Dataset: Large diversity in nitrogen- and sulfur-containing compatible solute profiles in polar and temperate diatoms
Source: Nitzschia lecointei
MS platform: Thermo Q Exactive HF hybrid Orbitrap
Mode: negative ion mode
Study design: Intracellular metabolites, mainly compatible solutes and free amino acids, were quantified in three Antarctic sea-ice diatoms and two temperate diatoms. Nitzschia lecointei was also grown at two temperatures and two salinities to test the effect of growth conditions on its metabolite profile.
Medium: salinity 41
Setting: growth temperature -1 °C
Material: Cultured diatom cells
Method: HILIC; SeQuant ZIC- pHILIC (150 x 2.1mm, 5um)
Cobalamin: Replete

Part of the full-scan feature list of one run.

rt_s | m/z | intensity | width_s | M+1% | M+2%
117 | 285.207 | 2.5e5 | 9 | - | -
117 | 323.223 | 1.6e5 | 8 | - | -
117 | 128.034 | 1.4e5 | 9 | - | -
117 | 354.235 | 1.1e5 | 5 | - | -
117 | 314.242 | 9.5e4 | 5 | - | -
118 | 243.197 | 2.9e5 | 5 | - | -
118 | 499.223 | 2.6e5 | 6 | - | -
118 | 323.187 | 2.3e5 | 11 | - | -
118 | 310.211 | 2.2e5 | 15 | - | -
118 | 249.150 | 1.7e5 | 7 | - | -
118 | 305.176 | 1.2e5 | 6 | - | -
118 | 109.941 | 8.4e4 | 7 | - | -
119 | 281.176 | 1.6e5 | 15 | - | -
119 | 74.993 | 1.6e5 | 18 | - | -
120 | 313.239 | 3.9e5 | 15 | - | -
120 | 221.118 | 3.6e5 | 5 | - | -
120 | 353.234 | 2.6e5 | 9 | - | -
120 | 117.018 | 1.3e5 | 20 | - | -
121 | 591.249 | 5.8e5 | 10 | - | -
121 | 428.193 | 1.6e5 | 9 | - | -
121 | 364.186 | 9.5e4 | 10 | - | -
122 | 199.134 | 4.4e5 | 17 | - | -
122 | 177.091 | 4.2e5 | 7 | - | -
122 | 159.102 | 2.5e5 | 4 | - | -
123 | 88.003 | 1.7e5 | 40 | - | -
124 | 327.218 | 4.7e5 | 6 | - | -
124 | 331.250 | 3.3e5 | 6 | - | -
124 | 592.252 | 1.9e5 | 9 | - | -
124 | 227.487 | 1.9e5 | 8 | - | -
124 | 61.006 | 1.4e5 | 8 | - | -
124 | 115.039 | 1.1e5 | 22 | - | -
124 | 207.102 | 5.6e5 | 5 | - | -
124 | 185.027 | 5.4e5 | 8 | - | -
124 | 283.155 | 4.4e5 | 8 | - | -
124 | 193.087 | 2.5e5 | 14 | - | -
124 | 293.140 | 1.4e5 | 25 | - | -
124 | 125.096 | 1.4e5 | 4 | - | -
124 | 68.995 | 1.3e5 | 5 | - | -
124 | 201.113 | 1.1e5 | 11 | - | -
125 | 112.984 | 5.5e5 | 8 | - | -
125 | 207.012 | 5.0e5 | 5 | - | -
125 | 214.080 | 3.2e5 | 18 | - | -
125 | 127.112 | 1.8e5 | 5 | - | -
125 | 213.964 | 1.5e5 | 5 | - | -
125 | 283.638 | 1.4e5 | 11 | - | -
126 | 105.045 | 5.7e5 | 5 | - | -
126 | 121.051 | 5.4e5 | 5 | - | -
126 | 130.040 | 5.2e5 | 6 | - | -
126 | 145.051 | 4.5e5 | 5 | - | -
126 | 171.067 | 4.4e5 | 4 | - | -
126 | 131.035 | 4.4e5 | 6 | - | -
126 | 148.051 | 3.2e5 | 12 | - | -
126 | 118.040 | 3.2e5 | 5 | - | -
126 | 150.066 | 3.0e5 | 7 | - | -
126 | 186.078 | 2.8e5 | 6 | - | -
126 | 157.051 | 2.8e5 | 6 | - | -
126 | 133.051 | 2.7e5 | 7 | - | -
126 | 136.051 | 2.6e5 | 8 | - | -
126 | 287.223 | 1.8e5 | 6 | - | -
126 | 185.118 | 1.5e5 | 20 | - | -
126 | 122.035 | 1.4e5 | 6 | - | -
126 | 339.182 | 1.4e5 | 16 | - | -
126 | 206.163 | 1.0e5 | 15 | - | -
127 | 607.244 | 6.0e5 | 9 | 22 | -
127 | 147.067 | 1.7e5 | 9 | - | -
127 | 337.167 | 8.8e4 | 7 | - | -
128 | 65.013 | 2.8e5 | 5 | - | -
128 | 205.123 | 2.3e5 | 6 | - | -
128 | 68.013 | 1.8e5 | 6 | - | -
128 | 215.165 | 1.6e5 | 6 | - | -
128 | 120.900 | 1.5e5 | 6 | - | -
128 | 111.055 | 1.4e5 | 7 | - | -
129 | 118.903 | 5.7e5 | 6 | - | -
129 | 116.906 | 5.0e5 | 8 | - | -
129 | 295.155 | 3.8e5 | 8 | - | -
129 | 195.102 | 2.5e5 | 8 | - | -
129 | 169.086 | 1.9e5 | 14 | - | -
129 | 167.057 | 1.0e5 | 12 | - | -
130 | 251.129 | 2.5e5 | 15 | - | -
130 | 141.091 | 1.4e5 | 7 | - | -
131 | 145.086 | 2.5e5 | 6 | - | -
131 | 199.007 | 2.1e5 | 8 | - | -
131 | 149.096 | 1.1e5 | 4 | - | -
132 | 61.115 | 6.4e5 | 16 | - | -
132 | 167.071 | 1.5e5 | 6 | - | -
132 | 209.118 | 1.1e5 | 4 | - | -
132 | 87.008 | 9.5e4 | 7 | - | -
133 | 60.869 | 6.8e5 | 17 | - | -
133 | 129.055 | 2.8e5 | 9 | - | -
133 | 623.239 | 2.8e5 | 8 | - | -
133 | 329.234 | 2.4e5 | 13 | - | -
133 | 137.024 | 1.8e5 | 6 | - | -
133 | 379.177 | 1.7e5 | 38 | - | -
134 | 205.160 | 6.5e5 | 486 | - | -
134 | 91.021 | 1.8e5 | 6 | - | -
134 | 156.115 | 1.6e5 | 6 | - | -
134 | 179.034 | 1.5e5 | 8 | - | -
134 | 483.261 | 1.4e5 | 6 | - | -
134 | 89.042 | 1.3e5 | 8 | - | -
134 | 343.213 | 1.0e5 | 5 | - | -
135 | 92.024 | 5.9e5 | 9 | - | -
135 | 82.029 | 4.6e5 | 4 | - | -
135 | 181.086 | 4.4e5 | 8 | - | -
135 | 180.033 | 4.1e5 | 8 | - | -
135 | 171.011 | 3.9e5 | 26 | - | -
135 | 114.019 | 1.8e5 | 20 | - | -
135 | 128.034 | 1.5e5 | 41 | - | -
135 | 382.196 | 1.0e5 | 10 | - | -
135 | 146.024 | 1.2e5 | 8 | - | -
135 | 239.140 | 1.1e5 | 32 | - | -
136 | 60.947 | 3.6e5 | 40 | - | -
136 | 84.008 | 1.7e5 | 69 | - | -
136 | 170.028 | 1.6e5 | 7 | - | -
136 | 368.216 | 1.2e5 | 6 | - | -
136 | 89.023 | 1.0e5 | 6 | - | -
137 | 61.004 | 2.8e5 | 12 | - | -
137 | 61.008 | 1.3e5 | 9 | - | -
137 | 165.978 | 8.8e4 | 6 | - | -
138 | 145.051 | 5.9e5 | 13 | - | -
138 | 136.051 | 4.6e5 | 5 | - | -
138 | 121.051 | 4.6e5 | 11 | - | -
138 | 111.055 | 3.6e5 | 10 | - | -
138 | 123.055 | 3.2e5 | 15 | - | -
138 | 163.062 | 2.9e5 | 17 | - | -
138 | 159.067 | 2.4e5 | 13 | - | -
138 | 138.066 | 2.4e5 | 18 | - | -
138 | 74.024 | 1.4e5 | 9 | - | -
139 | 367.213 | 4.4e5 | 13 | - | -
139 | 61.027 | 3.4e5 | 20 | - | -
139 | 239.129 | 2.9e5 | 8 | - | -
139 | 507.154 | 1.9e5 | 6 | - | -
139 | 111.044 | 1.2e5 | 16 | - | -
139 | 325.202 | 1.2e5 | 15 | - | -
140 | 383.096 | 6.2e5 | 6 | - | -
140 | 154.087 | 1.9e5 | 35 | - | -
140 | 138.019 | 1.7e5 | 14 | - | -
141 | 171.102 | 5.9e5 | 32 | - | -
141 | 134.006 | 2.0e5 | 6 | - | -
141 | 163.076 | 1.4e5 | 10 | - | -
142 | 60.979 | 2.0e5 | 11 | - | -
142 | 227.201 | 1.4e5 | 23 | - | -
142 | 195.102 | 9.1e4 | 6 | - | -
143 | 149.107 | 2.6e5 | 6 | - | -
143 | 167.071 | 2.2e5 | 8 | - | -
143 | 213.074 | 2.1e5 | 6 | - | -
143 | 61.005 | 2.1e5 | 6 | - | -
144 | 171.067 | 2.7e5 | 9 | - | -
144 | 153.055 | 2.0e5 | 8 | - | -
144 | 60.974 | 2.0e5 | 46 | - | -
144 | 186.078 | 1.9e5 | 6 | - | -
144 | 107.024 | 1.9e5 | 12 | - | -
144 | 96.008 | 1.5e5 | 30 | - | -
144 | 101.023 | 1.1e5 | 6 | - | -
144 | 117.018 | 1.1e5 | 16 | - | -
145 | 120.056 | 4.8e5 | 5 | - | -
145 | 130.040 | 4.2e5 | 5 | - | -
145 | 131.035 | 3.3e5 | 5 | - | -
145 | 118.040 | 3.0e5 | 9 | - | -
145 | 144.056 | 1.1e5 | 5 | - | -
145 | 167.057 | 9.9e4 | 9 | - | -
146 | 227.482 | 2.1e5 | 41 | - | -
146 | 163.105 | 1.6e5 | 14 | - | -
147 | 318.102 | 5.1e5 | 6 | - | -
147 | 131.070 | 3.3e5 | 6 | - | -
147 | 169.008 | 2.7e5 | 6 | - | -
147 | 363.182 | 1.6e5 | 9 | - | -
147 | 189.113 | 2.2e5 | 7 | - | -
147 | 187.133 | 1.2e5 | 8 | - | -
149 | 60.957 | 2.5e5 | 16 | - | -
149 | 115.003 | 1.2e5 | 6 | - | -
150 | 115.039 | 3.1e5 | 6 | - | -
150 | 499.256 | 3.0e5 | 8 | - | -
150 | 135.044 | 2.6e5 | 7 | - | -
150 | 293.140 | 1.6e5 | 6 | - | -
150 | 323.151 | 1.3e5 | 12 | - | -
150 | 293.176 | 1.1e5 | 9 | - | -
151 | 60.957 | 3.3e5 | 78 | - | -
151 | 61.036 | 2.8e5 | 39 | - | -
151 | 305.140 | 1.9e5 | 6 | - | -
151 | 311.151 | 1.6e5 | 10 | - | -
152 | 60.869 | 6.8e5 | 16 | - | -
152 | 183.102 | 5.2e5 | 7 | - | -
152 | 146.024 | 1.2e5 | 14 | - | -
153 | 471.155 | 1.0e5 | 7 | - | -
154 | 155.071 | 3.3e5 | 7 | - | -
154 | 89.023 | 1.1e5 | 15 | - | -
156 | 349.202 | 6.3e5 | 12 | 28 | -
156 | 515.250 | 4.2e5 | 7 | 29 | -
156 | 481.139 | 3.8e5 | 6 | - | -
156 | 360.240 | 2.9e5 | 6 | - | -
156 | 110.035 | 1.9e5 | 7 | - | -
156 | 159.067 | 1.7e5 | 6 | - | -
156 | 95.024 | 1.7e5 | 17 | - | -
156 | 114.019 | 1.4e5 | 5 | - | -
156 | 88.003 | 1.3e5 | 24 | - | -
156 | 100.039 | 1.0e5 | 10 | - | -
157 | 61.004 | 2.5e5 | 19 | - | -
158 | 149.096 | 4.6e5 | 8 | - | -
158 | 65.013 | 3.2e5 | 11 | - | -
158 | 68.013 | 3.1e5 | 7 | - | -
